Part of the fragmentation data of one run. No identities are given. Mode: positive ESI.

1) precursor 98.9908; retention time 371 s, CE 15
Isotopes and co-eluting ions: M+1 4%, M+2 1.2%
63.4585 93
76.8134 100

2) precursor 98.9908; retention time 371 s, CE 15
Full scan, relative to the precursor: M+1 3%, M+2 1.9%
51.5978 38
52.8711 81
54.2691 100
73.5093 83
78.1542 23
78.5973 34
84.6470 78
85.1668 52
89.8361 33
90.4506 75

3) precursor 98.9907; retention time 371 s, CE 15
50.0660 79
59.0853 54
59.9663 38
80.8830 100

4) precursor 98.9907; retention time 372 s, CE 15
66.2660 100

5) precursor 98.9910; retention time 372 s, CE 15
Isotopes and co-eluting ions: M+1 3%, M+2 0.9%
50.5556 57
55.7283 55
76.3680 38
89.1749 100
89.6456 50
93.0828 22

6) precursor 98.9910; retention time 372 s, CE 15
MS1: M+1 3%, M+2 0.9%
72.9016 100
89.4181 40

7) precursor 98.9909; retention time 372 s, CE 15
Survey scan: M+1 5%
61.9917 43
71.7510 100
76.4118 50

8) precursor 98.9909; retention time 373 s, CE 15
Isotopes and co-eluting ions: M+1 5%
69.6581 48
96.0677 100

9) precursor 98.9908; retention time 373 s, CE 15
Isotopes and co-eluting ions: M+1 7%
51.5748 46
53.5630 43
62.6154 67
65.6040 48
65.7563 57
65.7732 63
67.9274 28
69.2974 100
82.4824 65
88.2996 37
89.0465 37

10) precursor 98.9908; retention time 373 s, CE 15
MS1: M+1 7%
73.9910 100

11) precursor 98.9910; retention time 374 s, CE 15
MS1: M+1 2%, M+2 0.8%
51.0923 100
52.1850 83
72.1536 77
78.1481 77
87.5874 53
87.6396 77

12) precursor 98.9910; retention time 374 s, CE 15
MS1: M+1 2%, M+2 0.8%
98.7118 100

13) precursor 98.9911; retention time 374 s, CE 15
51.4787 100
53.7429 29
53.9299 40
59.2804 61
75.2082 31
80.8545 67
83.9115 35
84.2348 88
90.9816 31

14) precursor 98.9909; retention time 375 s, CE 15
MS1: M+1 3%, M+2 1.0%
50.8878 16
51.7317 54
55.6103 55
58.4654 57
58.5256 100
60.4810 39
70.4832 33
78.7204 41
94.3334 78

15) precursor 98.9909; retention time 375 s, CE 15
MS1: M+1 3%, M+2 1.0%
62.2029 100

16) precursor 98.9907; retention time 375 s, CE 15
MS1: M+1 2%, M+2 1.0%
55.2280 60
60.3316 46
61.0636 74
63.3892 65
73.4719 86
78.5469 42
85.4843 67
86.2140 44
87.5648 100

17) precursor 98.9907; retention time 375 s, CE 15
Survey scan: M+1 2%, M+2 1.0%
51.7325 55
73.7910 100
89.5215 38

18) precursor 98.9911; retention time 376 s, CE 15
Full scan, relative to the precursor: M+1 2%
67.0980 42
69.0472 100
74.0389 61
91.9441 68

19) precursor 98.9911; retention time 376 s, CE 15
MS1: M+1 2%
57.4999 56
81.8404 100
86.7227 73

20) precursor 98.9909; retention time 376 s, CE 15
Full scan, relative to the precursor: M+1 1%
51.0562 16
52.5649 19
59.9936 17
70.7347 11
83.6556 24
88.6031 18
94.1474 100

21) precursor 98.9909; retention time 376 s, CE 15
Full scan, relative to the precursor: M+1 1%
57.2190 73
66.7927 100
96.7415 100

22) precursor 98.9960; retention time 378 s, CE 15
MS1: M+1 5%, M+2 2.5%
56.0837 33
58.4014 46
69.0192 39
77.2084 43
77.2468 76
88.9911 100

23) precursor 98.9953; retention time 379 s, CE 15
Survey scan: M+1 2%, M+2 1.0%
60.2093 13
65.0587 13
69.2972 100
69.6213 15
80.5329 14
85.8404 16
91.0367 33

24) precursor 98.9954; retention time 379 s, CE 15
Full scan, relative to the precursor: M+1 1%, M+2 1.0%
55.4892 34
62.4830 100
64.7552 28
79.9554 27
84.5389 17

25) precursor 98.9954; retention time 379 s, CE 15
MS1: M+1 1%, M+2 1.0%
96.5678 100

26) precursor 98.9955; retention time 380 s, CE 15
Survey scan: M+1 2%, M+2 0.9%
59.4533 52
63.2740 43
68.8033 100
69.2790 71
70.7627 37

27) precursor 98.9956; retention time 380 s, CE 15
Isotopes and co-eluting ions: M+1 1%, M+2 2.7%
52.1057 38
58.3330 49
61.9356 52
62.7170 39
70.7071 34
71.2595 32
72.9670 100
77.1889 66
86.7892 47
94.6191 66
95.0000 41

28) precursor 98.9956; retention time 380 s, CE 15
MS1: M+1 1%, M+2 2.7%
74.6130 100

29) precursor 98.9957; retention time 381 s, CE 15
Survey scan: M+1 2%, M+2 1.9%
66.9200 31
69.1014 100
86.0386 67
87.0087 52
93.0014 31

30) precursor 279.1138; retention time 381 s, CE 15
95.0256 4
115.0841 4
128.0819 4
134.0432 8
166.1532 5
170.0436 10
173.0720 12
183.0526 8
183.0624 10
196.1136 7
199.0541 4
201.0673 100
201.0720 33
202.0756 3
215.2658 5
216.1043 4
257.7865 2
279.1122 46

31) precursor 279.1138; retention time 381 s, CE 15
118.9400 4
128.0856 4
154.1026 4
160.9970 6
166.0614 4
171.0567 7
173.0744 3
180.9131 5
183.0594 4
201.0679 100
202.0242 4
202.0697 15
205.0778 4
279.1122 97

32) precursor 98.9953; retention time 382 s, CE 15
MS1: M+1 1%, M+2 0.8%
53.2987 41
65.3646 63
72.6839 31
76.9206 51
82.1261 29
82.7629 53
89.4121 54
91.9364 85
93.5816 100
97.2860 41

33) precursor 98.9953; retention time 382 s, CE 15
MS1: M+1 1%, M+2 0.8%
73.5447 100
81.0909 33

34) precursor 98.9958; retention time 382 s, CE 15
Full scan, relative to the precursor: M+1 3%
56.8782 73
60.3651 51
61.8264 94
75.2108 60
76.1978 38
78.4944 44
80.3013 100
82.4178 52
86.4712 46
89.1520 37
97.0685 83

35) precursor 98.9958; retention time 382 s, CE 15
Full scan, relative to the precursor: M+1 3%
50.7044 25
50.7305 100
60.4122 38

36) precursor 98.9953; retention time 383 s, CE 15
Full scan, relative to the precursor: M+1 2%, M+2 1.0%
55.1868 36
70.6950 10
75.5557 100
77.5643 30
85.5834 26
87.0139 24
94.4051 64

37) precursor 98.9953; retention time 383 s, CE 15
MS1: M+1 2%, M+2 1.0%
61.1162 54
61.8151 41
85.3282 100

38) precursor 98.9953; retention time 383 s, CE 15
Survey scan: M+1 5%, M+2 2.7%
69.3172 67
76.2508 23
77.0557 15
81.8320 38
82.1712 41
87.8613 100
97.3584 60

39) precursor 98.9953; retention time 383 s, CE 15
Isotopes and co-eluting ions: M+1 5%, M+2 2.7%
90.4290 100

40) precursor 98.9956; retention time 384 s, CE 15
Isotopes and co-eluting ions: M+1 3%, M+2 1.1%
52.2138 100
57.5757 13
65.8588 13
70.8171 12
71.1302 14
74.8844 12
82.7760 5
86.8476 11
89.4721 7
94.6348 4
95.3518 17

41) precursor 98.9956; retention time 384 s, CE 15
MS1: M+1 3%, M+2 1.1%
68.7808 91
79.0522 100

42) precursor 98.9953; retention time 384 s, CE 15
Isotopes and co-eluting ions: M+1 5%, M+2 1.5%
57.8009 32
69.4705 89
69.7272 40
81.9238 100
94.3144 51

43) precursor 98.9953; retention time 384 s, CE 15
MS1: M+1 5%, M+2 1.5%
64.8105 100

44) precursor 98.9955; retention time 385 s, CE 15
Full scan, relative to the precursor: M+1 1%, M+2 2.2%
62.9736 67
63.9090 100
65.9919 52
87.9980 100

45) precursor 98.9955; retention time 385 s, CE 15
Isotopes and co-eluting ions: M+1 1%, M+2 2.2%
52.6150 61
79.4335 100

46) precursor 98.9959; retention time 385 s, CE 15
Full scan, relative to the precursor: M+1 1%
52.7675 47
54.1397 53
58.5835 79
59.1513 68
67.3870 61
74.0464 21
75.1965 100
75.5714 20
77.6365 37
78.8009 25
85.7008 22
85.8090 21
95.3037 29

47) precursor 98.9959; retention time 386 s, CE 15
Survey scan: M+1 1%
82.1492 100

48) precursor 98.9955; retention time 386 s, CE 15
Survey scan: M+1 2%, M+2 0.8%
56.9729 22
61.9043 94
69.0562 69
78.9308 100

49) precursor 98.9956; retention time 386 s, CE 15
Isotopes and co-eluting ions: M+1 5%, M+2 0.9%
55.7899 100
56.8365 18
63.5507 86
65.8093 37
70.1476 46
71.0911 57
72.1457 54
73.0717 62
78.4604 27
79.4121 17
87.4715 56
91.3256 43
92.2681 58
95.4564 25

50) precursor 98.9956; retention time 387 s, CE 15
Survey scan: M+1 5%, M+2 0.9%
61.5236 74
61.5372 100
78.6250 84
90.6605 57
97.3271 61

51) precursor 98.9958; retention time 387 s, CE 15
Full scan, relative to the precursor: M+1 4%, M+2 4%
61.0348 57
70.1110 100
71.5105 29
72.4003 48
74.9335 41
75.3246 44

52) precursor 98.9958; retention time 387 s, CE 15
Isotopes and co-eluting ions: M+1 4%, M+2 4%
61.0496 100
92.4253 45

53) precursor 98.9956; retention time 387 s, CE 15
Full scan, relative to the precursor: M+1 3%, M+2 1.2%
52.8947 100
54.8506 91
83.2581 85
84.7344 82
86.6169 100
86.8239 44

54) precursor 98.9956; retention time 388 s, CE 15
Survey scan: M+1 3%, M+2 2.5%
59.3764 22
65.3914 33
66.3420 16
68.8123 100
84.7377 15
89.3304 45

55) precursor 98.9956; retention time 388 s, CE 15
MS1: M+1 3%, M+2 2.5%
85.0122 100

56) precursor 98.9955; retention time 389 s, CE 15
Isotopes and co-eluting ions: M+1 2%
57.3629 41
58.8237 41
63.5336 41
65.3702 81
66.6130 51
67.2880 43
91.7082 100

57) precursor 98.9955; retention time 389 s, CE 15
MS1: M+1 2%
55.2796 25
56.8563 100
72.8728 81
95.7903 27

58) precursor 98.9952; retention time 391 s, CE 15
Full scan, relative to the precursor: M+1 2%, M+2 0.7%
50.5510 32
52.7980 21
54.6491 58
56.0801 53
58.2948 47
73.6478 100
75.0425 55
76.0802 23
76.6477 25
76.7367 78
93.4926 30

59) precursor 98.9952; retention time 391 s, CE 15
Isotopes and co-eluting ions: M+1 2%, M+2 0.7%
87.9222 100

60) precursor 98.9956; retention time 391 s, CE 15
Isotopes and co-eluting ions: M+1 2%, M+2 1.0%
55.2103 56
67.9394 35
68.5805 49
71.5119 39
71.7269 66
79.3118 28
83.3631 100
91.7919 38
95.7065 37

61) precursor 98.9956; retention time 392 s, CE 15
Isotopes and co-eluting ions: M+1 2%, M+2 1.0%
50.6223 100

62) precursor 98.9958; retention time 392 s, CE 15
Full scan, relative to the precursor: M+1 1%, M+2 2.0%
58.5740 100
65.1715 29
70.2112 38
71.6547 86
72.7574 30
82.9613 62

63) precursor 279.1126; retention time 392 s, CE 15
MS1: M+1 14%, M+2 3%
98.9929 10
98.9966 5
107.0267 8
132.1087 6
133.0440 6
141.0916 9
153.0921 10
171.0567 11
200.9952 13
201.0605 8
201.0654 35
201.0725 18
201.1472 5
205.8170 5
217.0096 16
237.9730 8
251.8887 10
279.1119 100

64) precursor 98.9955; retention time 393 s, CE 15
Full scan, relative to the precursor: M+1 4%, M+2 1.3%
64.0684 21
87.6868 15
93.6839 100

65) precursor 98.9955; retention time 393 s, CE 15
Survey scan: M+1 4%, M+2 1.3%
58.3363 100
68.5447 53

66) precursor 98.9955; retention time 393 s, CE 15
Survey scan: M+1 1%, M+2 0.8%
55.5113 49
56.0253 32
56.7195 83
63.1257 100
76.6975 51
82.0304 51
82.3200 43
93.1665 40

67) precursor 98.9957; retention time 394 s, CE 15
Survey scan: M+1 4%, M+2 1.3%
53.1452 78
61.1179 92
63.6843 34
68.1089 100
70.5888 25
79.0726 41
82.1670 27
88.3819 59

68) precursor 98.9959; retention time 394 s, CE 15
50.1277 53
53.4003 26
53.8653 90
57.4165 29
59.2569 21
59.2933 26
59.5444 100
60.1846 21
63.1955 49
90.8566 81

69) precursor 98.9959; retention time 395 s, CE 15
51.3638 55
67.0669 34
70.0663 100

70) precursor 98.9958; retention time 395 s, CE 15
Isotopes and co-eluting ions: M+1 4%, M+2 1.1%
51.2654 70
64.6706 30
67.7211 100
72.2757 27
72.4114 24
74.5780 78
81.8743 59
93.8934 59

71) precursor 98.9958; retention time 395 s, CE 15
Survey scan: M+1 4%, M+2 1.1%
70.7550 100
70.8744 44
80.9001 55
82.3455 53

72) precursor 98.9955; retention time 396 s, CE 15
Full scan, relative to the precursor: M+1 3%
68.0584 44
76.9363 38
97.0410 100

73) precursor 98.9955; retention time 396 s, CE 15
50.7456 78
50.9199 48
61.4729 65
76.4160 100
81.7658 35
95.8733 48

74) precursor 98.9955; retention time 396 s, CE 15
90.2725 81
96.2052 100

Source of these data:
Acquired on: Waters SYNAPT G2-S
